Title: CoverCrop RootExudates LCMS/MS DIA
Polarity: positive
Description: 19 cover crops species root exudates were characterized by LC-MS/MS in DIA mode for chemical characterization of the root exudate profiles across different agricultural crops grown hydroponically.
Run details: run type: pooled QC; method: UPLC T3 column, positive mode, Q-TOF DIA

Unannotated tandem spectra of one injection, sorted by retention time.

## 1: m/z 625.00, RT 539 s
# +++ [>25%]
91.055 240.269 332.332 337.178 439.231
# ++ [5-25%]
84.960 100.076 201.047 279.094 284.332 289.155 319.224 321.241 327.157 333.336 338.182 343.226 440.234

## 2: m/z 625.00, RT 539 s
# +++ [>25%]
91.055 240.269 284.332 319.225 332.332 337.178 439.231
# ++ [5-25%]
84.960 201.047 279.094 285.336 289.154 321.240 327.157 333.336 338.182 343.225 440.235

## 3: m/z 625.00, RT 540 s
# +++ [>25%]
84.960 91.054 240.269 279.094 284.332 319.225 327.157 332.332 337.178 343.225 439.231
# ++ [5-25%]
100.076 201.047 285.336 289.155 321.240 333.336 440.235

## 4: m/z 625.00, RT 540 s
# +++ [>25%]
84.960 91.054 201.046 240.269 279.094 284.331 319.225 327.157 332.332 337.177 343.225 439.230
# ++ [5-25%]
98.962 100.076 285.335 321.241 333.334 440.234

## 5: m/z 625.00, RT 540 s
# +++ [>25%]
84.960 201.047 279.094 284.331 319.225 327.158 332.332 343.225 439.231
# ++ [5-25%]
91.054 98.985 100.076 240.270 285.336 289.154 294.187 337.177 440.234

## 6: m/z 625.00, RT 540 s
# +++ [>25%]
84.960 98.984 201.046 279.093 284.332 289.155 319.225 327.157 343.225 439.231
# ++ [5-25%]
91.054 100.076 143.087 294.186 321.241 328.161 332.331 440.233

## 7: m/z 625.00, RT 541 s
# +++ [>25%]
84.960 98.985 201.047 279.094 284.332 289.155 319.225 327.157 439.231
# ++ [5-25%]
80.975 100.076 128.063 143.085 157.102 294.186 328.160 343.225 440.236

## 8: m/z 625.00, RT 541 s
# +++ [>25%]
98.984 289.155 327.157 439.231
# ++ [5-25%]
80.974 84.960 91.055 128.062 143.086 201.047 279.094 284.332 290.158 294.186 319.224 328.161 343.225 440.234

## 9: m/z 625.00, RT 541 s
# +++ [>25%]
98.984 289.155 327.157
# ++ [5-25%]
80.974 84.960 201.047 279.094 284.332 290.158 294.186 319.225 328.160 439.230
# + [<5%]
128.062 143.086 296.295 301.076 440.235

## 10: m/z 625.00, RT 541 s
# +++ [>25%]
98.984 289.154 327.157
# ++ [5-25%]
80.974 84.960 201.048 279.094 284.332 290.158 294.186 296.296 319.225 439.230
# + [<5%]
128.062 143.086 233.092 283.264 328.161

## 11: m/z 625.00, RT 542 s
# +++ [>25%]
98.984 289.154
# ++ [5-25%]
80.974 84.960 279.094 283.264 290.158 296.296 319.226 327.158 439.231
# + [<5%]
136.932 201.047 233.092 249.057 273.181 284.332 294.187

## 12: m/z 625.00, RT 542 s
# +++ [>25%]
98.984 289.154
# ++ [5-25%]
80.974 84.960 283.263 290.158 296.295 327.157 439.230
# + [<5%]
136.932 155.048 192.994 201.046 233.092 249.057 273.180 279.093 319.224

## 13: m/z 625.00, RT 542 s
# +++ [>25%]
98.984 289.154
# ++ [5-25%]
80.974 84.960 283.263 290.158 296.295 327.157 439.230
# + [<5%]
136.932 155.048 201.047 233.091 249.057 273.180 279.094 319.225 372.348

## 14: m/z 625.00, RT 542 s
# +++ [>25%]
98.984 289.155
# ++ [5-25%]
80.974 84.960 279.094 283.263 290.158 296.295 319.224 439.231
# + [<5%]
136.932 155.047 201.047 233.091 249.057 273.181 301.078 327.157

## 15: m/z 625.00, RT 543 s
# +++ [>25%]
98.984 289.154
# ++ [5-25%]
80.974 84.960 201.046 279.094 283.263 290.158 296.295 319.225 439.231
# + [<5%]
100.076 136.932 233.092 249.058 273.182 297.299 327.158

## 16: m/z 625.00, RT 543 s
# +++ [>25%]
98.984 289.155 296.296
# ++ [5-25%]
80.974 84.960 201.047 279.094 283.264 290.159 319.225 343.226 439.231
# + [<5%]
100.077 233.093 297.300 301.077 321.241 501.333

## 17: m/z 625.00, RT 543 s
# +++ [>25%]
98.984 289.155 296.295
# ++ [5-25%]
80.974 84.960 100.076 201.046 279.095 283.264 290.158 297.298 319.226 343.224 439.231 501.334
# + [<5%]
91.056 301.075 321.240

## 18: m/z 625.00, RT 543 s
# +++ [>25%]
98.984 289.154 296.295
# ++ [5-25%]
80.974 84.960 98.961 100.076 201.046 279.094 283.264 290.158 297.298 301.075 319.224 321.240 343.225 367.155 439.230

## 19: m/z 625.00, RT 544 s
# +++ [>25%]
84.960 98.984 201.047 279.094 289.155 296.296 319.226 343.224 439.230
# ++ [5-25%]
80.974 98.961 100.076 124.087 283.265 301.079 321.241 367.152 533.210

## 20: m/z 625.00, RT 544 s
# +++ [>25%]
84.960 98.984 201.046 279.094 289.155 296.296 319.225 343.225 367.153 439.230
# ++ [5-25%]
80.974 91.056 98.961 100.076 124.087 301.077 321.239 533.208

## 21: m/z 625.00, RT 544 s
# +++ [>25%]
84.960 98.984 201.047 279.093 289.155 296.295 319.225 343.225 367.152 439.230 533.207
# ++ [5-25%]
80.975 98.961 100.077 124.087 301.075 321.240 333.204

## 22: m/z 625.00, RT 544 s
# +++ [>25%]
84.960 98.984 100.075 201.047 279.093 289.155 319.225 321.239 343.225 367.154 439.230 533.208
# ++ [5-25%]
80.974 91.055 98.961 124.089 301.078 605.385

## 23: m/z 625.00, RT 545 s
# +++ [>25%]
84.960 98.962 98.984 100.076 201.047 279.094 289.155 319.226 321.241 343.225 367.153 439.232 523.252 533.206
# ++ [5-25%]
91.056 301.076 361.137 605.391

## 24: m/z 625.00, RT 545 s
# +++ [>25%]
84.960 98.962 98.984 100.076 201.047 279.093 289.155 301.076 319.225 321.241 367.153 439.230 523.254 605.389
# ++ [5-25%]
91.056 124.086 343.224 361.137

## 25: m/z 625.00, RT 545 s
# +++ [>25%]
84.960 98.962 98.984 100.076 124.088 201.047 279.094 289.155 319.225 321.240 367.153 439.233 523.253 605.387
# ++ [5-25%]
91.054 301.077 333.205 335.221

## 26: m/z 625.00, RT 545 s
# +++ [>25%]
84.960 98.985 100.076 201.047 279.094 289.155 301.077 319.224 367.153 439.232 523.253 605.389
# ++ [5-25%]
91.055 98.962 321.241 327.156 333.205 337.179

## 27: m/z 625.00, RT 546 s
# +++ [>25%]
84.960 98.984 100.077 201.047 279.094 289.154 301.075 309.282 319.225 337.179 367.154 439.231 523.251 605.389
# ++ [5-25%]
98.961 124.086 157.102 321.238

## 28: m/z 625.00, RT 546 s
# +++ [>25%]
84.960 98.963 98.984 100.076 201.047 279.094 289.153 301.077 309.280 319.225 321.240 327.155 337.180 367.153 439.230 523.252 605.389
# ++ [5-25%]
235.170

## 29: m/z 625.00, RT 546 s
# +++ [>25%]
84.960 98.962 98.985 100.076 201.047 279.093 289.155 309.280 319.225 321.240 327.157 439.231 523.252 605.386
# ++ [5-25%]
157.103 301.077 337.177 367.154

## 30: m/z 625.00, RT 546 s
# +++ [>25%]
84.960 98.963 98.985 100.076 201.047 279.094 289.155 309.279 319.225 321.240 327.158 439.230 523.252 605.389
# ++ [5-25%]
124.087 157.102 337.179 524.257

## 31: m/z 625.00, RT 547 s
# +++ [>25%]
84.959 98.963 98.984 201.047 279.093 289.156 309.280 319.225 321.238 327.156 439.231 523.252 605.387
# ++ [5-25%]
100.076 301.076 337.179 357.150 440.233

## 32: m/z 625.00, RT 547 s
# +++ [>25%]
84.960 98.962 98.984 100.076 201.047 279.094 289.154 301.076 309.279 319.225 321.240 327.157 337.179 439.231 523.251 605.389
# ++ [5-25%]
91.055 124.088

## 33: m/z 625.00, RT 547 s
# +++ [>25%]
84.960 98.962 98.985 100.076 201.047 279.093 289.155 301.076 319.225 321.240 439.231 523.251 605.390
# ++ [5-25%]
124.088 309.279 327.158 337.180 415.210

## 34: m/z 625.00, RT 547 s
# +++ [>25%]
84.960 98.962 98.984 100.076 201.047 279.094 289.155 319.224 321.240 415.210 439.230 523.252
# ++ [5-25%]
91.055 124.088 301.076 327.159 337.180 605.388

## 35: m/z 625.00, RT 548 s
# +++ [>25%]
84.960 98.963 98.984 100.076 201.047 211.113 279.093 319.225 321.241 413.196 415.210 439.231 523.253
# ++ [5-25%]
124.088 229.143 289.154 301.077 605.390

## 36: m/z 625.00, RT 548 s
# +++ [>25%]
84.960 98.962 98.984 100.076 201.047 211.112 279.093 289.154 301.075 319.225 321.240 413.194 415.209 439.230 523.252
# ++ [5-25%]
337.179 357.147 605.385

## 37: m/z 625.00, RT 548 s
# +++ [>25%]
84.960 98.961 98.985 100.076 201.047 211.112 279.094 289.155 319.225 321.240 413.193 415.208 439.230 523.253
# ++ [5-25%]
91.055 124.088 301.076 605.387

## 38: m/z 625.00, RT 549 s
# +++ [>25%]
84.960 98.985 100.076 201.047 211.112 279.094 319.224 321.240 413.194 415.209 439.230 523.253
# ++ [5-25%]
95.087 98.962 124.087 289.156 301.077 440.235

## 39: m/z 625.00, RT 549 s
# +++ [>25%]
84.960 98.962 98.985 100.076 201.046 211.112 279.093 289.156 301.077 319.225 321.241 415.210 439.232 523.252
# ++ [5-25%]
124.087 337.181 401.194 413.194

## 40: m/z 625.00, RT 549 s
# +++ [>25%]
84.960 98.962 98.985 100.076 201.047 211.111 279.093 319.224 321.241 415.209 439.231 523.252
# ++ [5-25%]
124.087 289.154 301.075 342.317 357.147 401.194

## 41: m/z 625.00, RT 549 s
# +++ [>25%]
84.960 98.962 98.984 100.076 201.046 211.113 279.094 301.076 319.225 321.240 415.211 439.230 523.252
# ++ [5-25%]
124.087 289.154 357.149 401.196 525.266

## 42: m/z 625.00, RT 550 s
# +++ [>25%]
84.960 98.962 98.984 100.077 201.047 211.113 279.094 319.224 321.239 401.195 439.231 523.255
# ++ [5-25%]
289.156 299.160 301.076 357.149 415.208 525.264

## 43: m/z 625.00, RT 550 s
# +++ [>25%]
84.960 91.055 98.961 98.984 100.076 201.047 211.112 279.094 299.162 319.224 321.239 439.230
# ++ [5-25%]
124.086 210.088 289.154 301.075 523.254 525.266

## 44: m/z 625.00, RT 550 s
# +++ [>25%]
84.960 98.962 98.985 100.076 201.047 211.112 279.094 299.162 319.225 321.239 439.231 525.268
# ++ [5-25%]
91.055 210.088 289.155 301.075 333.204 337.236

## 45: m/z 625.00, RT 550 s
# +++ [>25%]
84.960 98.962 98.984 100.076 201.046 279.094 289.156 299.162 301.077 319.224 321.240 439.233 525.268
# ++ [5-25%]
91.054 124.086 210.088 335.218 337.238

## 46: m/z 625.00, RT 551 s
# +++ [>25%]
84.960 98.962 98.984 100.076 201.047 210.087 279.094 299.164 301.077 319.225 321.242 439.233 525.269
# ++ [5-25%]
91.054 124.087 289.153 337.235 415.212

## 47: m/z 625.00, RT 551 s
# +++ [>25%]
84.960 98.963 98.984 100.076 201.046 210.088 279.094 301.077 319.225 321.240 439.231 525.267
# ++ [5-25%]
91.055 124.088 289.155 309.279 337.177 459.358

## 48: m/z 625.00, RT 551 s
# +++ [>25%]
84.960 98.962 100.076 201.047 210.087 279.094 309.279 319.225 321.240 439.231 459.359 525.267
# ++ [5-25%]
91.055 98.984 124.088 289.156 301.076 337.237

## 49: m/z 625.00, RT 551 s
# +++ [>25%]
84.960 98.961 98.985 100.076 201.047 279.094 309.279 319.225 321.240 439.234 459.356 525.267
# ++ [5-25%]
91.055 124.087 210.088 301.076 428.373 460.359

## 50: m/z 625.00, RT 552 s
# +++ [>25%]
84.960 201.047 279.093 309.279 319.224 321.239 439.232 459.355
# ++ [5-25%]
91.056 98.962 98.984 100.076 124.087 210.088 301.076 428.374 460.359 525.267

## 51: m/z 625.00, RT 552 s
# +++ [>25%]
84.960 100.076 201.047 279.096 319.226 459.359
# ++ [5-25%]
58.029 58.064 69.994 81.070 91.055 98.962 98.984 301.077 309.280 321.242 439.233 460.362

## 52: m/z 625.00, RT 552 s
# +++ [>25%]
84.960 201.047 279.094 309.279 319.225 439.231 459.355
# ++ [5-25%]
98.962 98.984 100.076 210.087 289.154 301.076 321.238 428.373 460.361 523.251 525.269

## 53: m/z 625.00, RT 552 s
# +++ [>25%]
84.960 100.076 201.047 279.093 309.279 319.224 321.240 439.230 459.355 460.360
# ++ [5-25%]
98.962 98.986 124.088 301.076 428.375 523.253 525.269 529.245

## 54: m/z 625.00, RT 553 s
# +++ [>25%]
84.960 98.962 98.985 100.076 201.047 279.095 301.078 309.280 319.224 321.239 428.373 439.231 459.356 525.269
# ++ [5-25%]
91.055 124.088 460.358 523.254

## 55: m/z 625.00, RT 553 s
# +++ [>25%]
84.960 98.963 100.076 201.047 279.094 301.076 309.279 319.224 321.240 439.231 459.356 525.269
# ++ [5-25%]
91.055 98.985 124.087 210.087 428.372 523.251

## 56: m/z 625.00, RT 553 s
# +++ [>25%]
84.960 98.962 100.076 201.047 279.094 301.075 309.279 319.226 321.240 439.229 459.356 523.252 525.266
# ++ [5-25%]
98.985 124.087 413.193 529.241 611.303

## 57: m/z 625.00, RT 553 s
# +++ [>25%]
84.960 98.962 98.984 100.076 201.047 279.093 309.279 319.224 321.241 439.231 523.253 525.269
# ++ [5-25%]
124.087 210.086 289.154 301.077 413.195 529.242

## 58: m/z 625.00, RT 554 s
# +++ [>25%]
84.960 98.963 98.985 100.076 201.047 279.095 301.077 309.279 319.225 321.240 413.194 439.232 523.250 525.270
# ++ [5-25%]
124.087 289.153 337.235 611.304

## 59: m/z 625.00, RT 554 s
# +++ [>25%]
84.960 98.961 98.984 100.076 201.046 279.094 301.077 309.280 319.225 321.240 413.193 523.252 525.265
# ++ [5-25%]
124.088 320.231 337.178 439.231 611.306

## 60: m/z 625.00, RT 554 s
# +++ [>25%]
84.960 98.961 100.075 124.087 201.046 279.094 309.280 319.224 321.240 413.195 439.232 523.253 525.266
# ++ [5-25%]
98.985 229.143 301.074 415.207 611.304
